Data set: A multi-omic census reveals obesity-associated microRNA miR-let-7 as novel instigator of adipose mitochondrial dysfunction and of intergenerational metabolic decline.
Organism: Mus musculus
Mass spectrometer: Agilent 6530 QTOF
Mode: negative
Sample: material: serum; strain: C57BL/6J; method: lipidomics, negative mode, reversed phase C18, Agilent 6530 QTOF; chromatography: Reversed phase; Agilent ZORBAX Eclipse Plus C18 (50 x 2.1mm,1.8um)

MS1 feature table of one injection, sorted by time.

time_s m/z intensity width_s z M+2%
64 1617.004 1.3e3 4 1 -
64 447.218 1.3e3 11 - -
64 1261.680 1.2e3 11 1 -
64 1204.683 1.1e3 6 - -
64 733.458 1.1e3 3 - -
64 415.225 1.4e3 5 - -
64 169.013 1.3e3 14 - -
64 598.336 1.3e3 2 - -
64 459.251 1.3e3 13 - -
64 249.976 1.1e3 4 - -
64 690.417 1.1e3 8 - -
65 638.366 1.9e3 2 - -
65 709.363 1.4e3 7 - -
65 1043.611 1.3e3 5 - -
65 1019.610 1.2e3 10 1 -
65 1227.679 1.1e3 6 1 -
65 339.210 1.1e3 7 - -
65 221.021 2.5e3 11 - -
65 760.336 2.1e3 10 1 -
65 718.412 1.9e3 5 - -
65 719.439 1.8e3 7 - -
65 121.032 1.7e3 12 - -
65 1203.677 1.6e3 9 - -
65 1169.676 1.4e3 7 1 -
65 528.308 3.2e3 10 - -
65 475.219 2.9e3 12 - -
65 645.404 2.1e3 8 - -
65 766.359 1.4e3 10 1 -
65 449.151 1.2e3 15 - -
65 603.612 1.1e3 5 - -
65 179.013 1.1e3 42 - -
66 309.174 2.8e3 5 - -
66 490.280 1.4e3 12 - -
66 253.144 1.3e3 12 - -
66 183.006 1.3e3 14 - -
66 483.244 1.3e3 3 - -
66 566.343 3.2e3 6 1 -
66 351.214 2.4e3 10 - -
66 369.208 2.3e3 5 1 -
66 321.213 2.1e3 5 - -
66 353.206 1.7e3 3 - -
66 784.335 1.2e3 8 - -
66 195.992 1.1e3 6 - -
67 566.336 2.8e3 7 - -
67 138.020 1.6e3 28 - -
67 730.417 1.5e3 8 1 -
67 253.140 1.4e3 5 - -
67 397.234 1.3e3 3 - -
67 646.389 1.1e3 8 - -
67 674.390 2.9e3 7 - -
67 421.158 2.1e3 5 - -
67 195.084 2.0e3 20 - -
67 519.289 2.0e3 9 1 -
67 219.006 1.5e3 9 - -
67 233.023 1.5e3 4 - -
67 447.211 1.4e3 7 - -
67 314.980 1.1e3 23 - -
68 389.289 2.5e3 45 - -
68 559.290 2.2e3 9 - -
68 221.022 2.2e3 9 - -
68 225.007 2.0e3 10 - -
68 337.229 1.6e3 13 - -
68 292.198 1.3e3 11 - -
68 133.033 1.3e3 23 - -
68 756.395 2.6e3 6 1 -
68 606.358 2.4e3 6 - -
68 340.125 2.2e3 7 - -
68 686.373 2.0e3 5 - -
68 101.020 1.3e3 13 - -
68 241.215 1.3e3 6 - -
69 511.308 1.8e3 6 1 -
69 599.333 1.6e3 5 - -
69 353.212 1.6e3 5 - -
69 800.364 1.7e3 2 - -
70 155.002 3.0e3 29 - -
70 601.376 2.5e3 7 - -
70 303.000 1.8e3 31 - -
70 612.318 1.5e3 12 - -
70 269.128 1.3e3 5 - -
70 687.388 1.1e3 11 - -
70 352.214 1.8e3 32 - -
70 615.366 1.7e3 7 - -
70 609.330 1.5e3 7 - -
71 631.379 2.5e3 5 - -
71 652.327 1.2e3 8 - -
71 1295.685 1.1e3 7 - -
71 236.973 1.9e3 13 - -
71 256.238 1.7e3 8 - -
71 1133.684 1.6e3 6 - -
71 387.173 1.3e3 2 - -
72 1213.683 2.5e3 7 1 -
72 532.304 2.0e3 9 1 -
72 515.271 1.6e3 5 - -
72 1627.011 1.5e3 4 1 54
72 592.306 1.3e3 10 1 -
72 1289.671 1.2e3 7 1 -
72 1207.665 2.6e3 5 1 28
72 435.251 2.0e3 8 - -
72 761.447 1.5e3 11 1 -
73 441.265 2.4e3 7 - -
73 240.976 2.1e3 9 - -
73 531.327 2.0e3 6 - -
73 219.002 1.4e3 23 - -
73 306.173 1.3e3 7 - -
73 687.397 1.1e3 4 - -
73 282.250 1.3e3 28 - -
73 753.190 1.2e3 15 - -
74 1571.026 1.4e3 3 1 -
74 1157.695 1.4e3 10 1 -
74 353.207 1.4e3 3 - -
74 467.284 1.3e3 8 - -
74 233.022 1.2e3 3 - -
74 794.341 2.1e3 11 1 -
74 469.276 1.3e3 9 - -
74 1100.695 1.2e3 8 - -
75 947.609 1.8e3 5 1 -
75 431.230 1.8e3 4 - -
75 415.233 1.1e3 5 - -
75 642.367 1.1e3 9 - -
75 800.362 1.8e3 6 1 -
75 319.227 1.6e3 4 - -
75 581.560 1.2e3 5 - -
75 734.324 1.2e3 9 - -
75 317.173 1.1e3 6 - -
76 305.212 3.2e3 14 - -
76 686.370 2.1e3 4 - -
76 413.272 1.6e3 5 - -
76 209.005 1.4e3 30 - -
76 876.342 1.3e3 11 1 -
76 397.233 1.3e3 5 - -
76 203.030 1.2e3 12 - -
76 473.252 1.2e3 9 - -
76 217.161 1.2e3 12 - -
76 247.171 1.1e3 6 - -
76 431.222 1.7e3 5 - -
76 882.355 1.1e3 5 - -
77 295.227 2.5e3 11 - -
77 253.034 1.6e3 4 - -
77 606.365 2.1e3 6 - -
77 269.090 2.0e3 16 - -
77 717.420 1.6e3 12 - -
77 353.212 1.3e3 2 - -
77 471.235 1.2e3 3 - -
78 387.209 1.9e3 5 - -
78 401.135 1.7e3 11 - -
78 422.134 1.4e3 9 - -
78 512.322 1.4e3 7 - -
78 311.170 1.1e3 10 - -
78 638.335 1.3e3 8 - -
79 365.265 1.8e3 5 - -
79 195.081 1.6e3 2 - -
79 397.237 1.6e3 8 - -
79 598.369 2.0e3 6 - -
79 526.297 1.8e3 8 - -
79 239.062 1.7e3 6 - -
79 565.178 1.4e3 5 - -
80 211.169 2.6e3 6 - -
80 381.260 2.4e3 8 - -
80 363.176 1.9e3 6 - -
80 337.232 1.7e3 3 - -
80 745.378 1.7e3 7 - -
80 353.221 1.7e3 3 - -
80 375.179 1.4e3 17 - -
80 172.032 1.1e3 11 - -
81 820.353 2.4e3 7 1 -
81 634.335 1.4e3 8 - -
81 267.090 1.4e3 5 - -
81 1265.708 1.2e3 5 1 -
81 367.230 3.1e3 6 - -
81 826.371 2.2e3 9 1 -
81 225.008 2.0e3 5 - -
81 712.356 1.3e3 13 - -
82 1183.711 1.7e3 5 - -
82 566.339 1.4e3 14 - -
82 217.122 2.2e3 9 - -
82 569.342 1.7e3 8 1 -
82 171.097 1.6e3 8 - -
82 300.261 1.5e3 7 - -
82 507.327 1.4e3 9 - -
82 902.357 1.3e3 10 - -
82 417.237 1.2e3 7 - -
82 483.189 1.1e3 5 - -
83 157.121 1.1e3 12 - -
83 224.025 2.4e3 57 - -
83 361.186 1.3e3 3 - -
84 306.026 2.0e3 64 - -
84 219.002 1.6e3 5 - -
84 673.395 1.9e3 12 1 30
84 335.034 1.5e3 18 - -
85 560.299 1.9e3 9 1 -
85 155.002 1.9e3 10 - -
85 629.192 1.1e3 8 - -
86 337.230 1.5e3 9 - -
87 629.367 2.6e3 16 - -
87 543.336 1.3e3 4 - -
87 146.973 1.1e3 4 - -
88 422.143 1.3e3 7 - -
88 499.307 1.8e3 3 - -
89 401.134 1.5e3 12 - -
89 454.262 2.7e3 6 - -
